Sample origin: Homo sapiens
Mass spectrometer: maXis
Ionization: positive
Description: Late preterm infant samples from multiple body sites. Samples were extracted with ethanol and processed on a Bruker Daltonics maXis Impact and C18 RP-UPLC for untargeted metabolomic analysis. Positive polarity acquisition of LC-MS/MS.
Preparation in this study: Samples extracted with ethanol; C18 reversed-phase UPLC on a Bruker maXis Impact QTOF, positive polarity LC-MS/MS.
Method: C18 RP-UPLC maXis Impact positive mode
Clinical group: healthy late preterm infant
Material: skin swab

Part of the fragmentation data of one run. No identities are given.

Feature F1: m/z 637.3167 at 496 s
147.120 <6>  325.204 <7>  337.029 <21>  393.095 <35>
469.129 <6>  525.190 <30>  526.193 <8>  581.254 <100>
582.259 <32>  637.318 <40>

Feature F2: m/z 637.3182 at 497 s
325.205 <11>  337.029 <27>  337.113 <12>  393.094 <39>
525.190 <33>  526.194 <11>  581.253 <100>  582.258 <31>
583.270 <7>  637.318 <40>

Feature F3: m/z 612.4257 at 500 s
180.992 <3>  259.039 <4>  269.144 <5>  283.270 <3>
315.106 <4>  333.118 <3>  561.259 <4>  609.399 <3>
609.439 <3>  612.426 <100>

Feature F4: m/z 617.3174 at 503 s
259.041 <12>  269.141 <22>  315.102 <23>  393.979 <13>
455.994 <14>  478.000 <18>  540.017 <58>  558.025 <19>
561.251 <12>  617.317 <100>

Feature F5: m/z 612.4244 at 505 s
179.071 <5>  269.146 <5>  315.106 <4>  317.182 <5>
389.174 <4>  451.286 <4>  609.353 <3>  609.418 <6>
609.916 <5>  612.423 <100>

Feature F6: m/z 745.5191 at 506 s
309.285 <1>  337.109 <3>  365.140 <2>  743.502 <4>
745.520 <100>

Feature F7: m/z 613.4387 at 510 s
317.179 <5>  331.179 <1>  337.117 <1>  427.367 <1>
611.307 <1>  611.418 <18>  611.921 <11>  613.438 <100>

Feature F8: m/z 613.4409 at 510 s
317.177 <6>  331.182 <1>  337.104 <2>  427.363 <2>
610.418 <3>  611.418 <26>  611.920 <16>  613.440 <100>

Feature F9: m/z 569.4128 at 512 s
368.356 <5>  567.387 <6>  567.871 <4>  569.412 <100>

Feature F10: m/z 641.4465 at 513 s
305.163 <2>  325.206 <14>  326.204 <2>  337.108 <9>
338.107 <2>  389.249 <2>  638.449 <2>  639.385 <2>
639.420 <3>  641.445 <100>

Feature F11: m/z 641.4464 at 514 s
117.094 <2>  157.106 <2>  305.160 <2>  325.206 <7>
337.110 <7>  621.425 <1>  638.414 <2>  639.400 <3>
641.444 <100>

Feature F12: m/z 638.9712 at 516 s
81.034 <16>  325.204 <87>  326.208 <25>  337.111 <100>
389.256 <17>  635.441 <31>  636.496 <21>  637.314 <17>
637.387 <21>  637.432 <16>

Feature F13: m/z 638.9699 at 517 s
325.204 <100>  337.109 <85>  338.118 <17>  389.251 <18>
635.452 <22>  636.428 <16>  637.357 <22>  637.457 <37>

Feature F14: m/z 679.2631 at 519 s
337.110 <47>  338.115 <11>  339.109 <3>  365.142 <100>
366.145 <24>  367.143 <2>  675.503 <5>  676.514 <8>
677.461 <7>

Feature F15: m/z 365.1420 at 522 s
91.057 <5>  105.038 <7>  105.074 <8>  135.117 <6>
145.105 <16>  147.121 <10>  159.117 <9>  173.134 <6>
199.150 <8>  365.143 <100>

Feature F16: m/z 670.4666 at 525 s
117.095 <1>  325.204 <2>  365.146 <3>  447.294 <2>
667.421 <4>  667.522 <7>  668.418 <3>  668.536 <2>
670.465 <100>

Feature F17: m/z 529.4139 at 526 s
526.393 <2>  527.391 <2>  529.415 <100>

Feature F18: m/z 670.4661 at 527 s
233.174 <1>  325.204 <2>  389.256 <1>  667.410 <3>
667.457 <3>  667.519 <6>  668.414 <1>  668.471 <2>
668.525 <3>  670.465 <100>

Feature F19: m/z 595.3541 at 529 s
337.109 <4>  463.211 <4>  537.274 <14>  538.279 <4>
539.285 <14>  592.415 <5>  593.339 <50>  593.413 <6>
595.354 <100>

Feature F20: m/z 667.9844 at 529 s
157.105 <50>  175.133 <37>  365.139 <100>  407.226 <37>
447.300 <46>  621.436 <56>  665.409 <39>  665.467 <74>
665.507 <97>

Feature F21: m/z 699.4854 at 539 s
117.094 <2>  175.135 <1>  389.266 <1>  447.297 <2>
459.330 <1>  505.344 <2>  621.429 <1>  697.459 <2>
697.959 <1>  699.485 <100>

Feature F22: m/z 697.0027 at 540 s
117.094 <48>  175.138 <21>  389.256 <58>  437.224 <19>
505.348 <26>  621.429 <29>  693.461 <100>  694.471 <89>
695.470 <47>

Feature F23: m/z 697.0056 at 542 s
117.092 <13>  384.333 <100>  385.335 <11>  401.361 <50>
447.298 <20>  505.358 <12>  665.602 <35>  693.478 <23>
694.473 <31>  695.457 <13>

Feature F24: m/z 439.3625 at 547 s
121.104 <5>  135.123 <4>  137.133 <4>  149.133 <5>
161.136 <4>  233.159 <7>  287.243 <4>  301.225 <5>
437.345 <4>  439.364 <100>

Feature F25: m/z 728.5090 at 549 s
447.294 <2>  505.339 <2>  724.977 <7>  725.507 <26>
725.840 <29>  725.976 <2>  726.176 <23>  726.510 <7>
726.832 <3>  728.506 <100>

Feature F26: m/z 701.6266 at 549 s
384.331 <100>  385.333 <25>  401.356 <50>  402.357 <12>
665.604 <36>  666.603 <14>  698.475 <54>  698.977 <42>
699.480 <81>  699.984 <35>

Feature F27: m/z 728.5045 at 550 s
175.135 <2>  389.257 <2>  679.466 <2>  724.972 <2>
725.504 <13>  725.838 <13>  726.173 <8>  726.509 <5>
726.836 <3>  728.505 <100>

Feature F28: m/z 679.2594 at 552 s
337.109 <54>  338.111 <9>  364.360 <5>  365.141 <100>
366.145 <25>  367.149 <4>  381.387 <12>  645.636 <11>
646.646 <5>  677.419 <5>

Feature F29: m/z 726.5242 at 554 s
117.093 <36>  186.126 <27>  337.107 <100>  389.261 <30>
447.306 <30>  505.337 <28>  563.385 <27>  621.422 <31>
723.400 <70>  724.407 <63>

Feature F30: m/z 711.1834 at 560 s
108.088 <39>  117.093 <19>  157.126 <19>  175.135 <33>
337.110 <20>  365.142 <57>  366.145 <48>  707.488 <21>
708.409 <19>  709.419 <100>
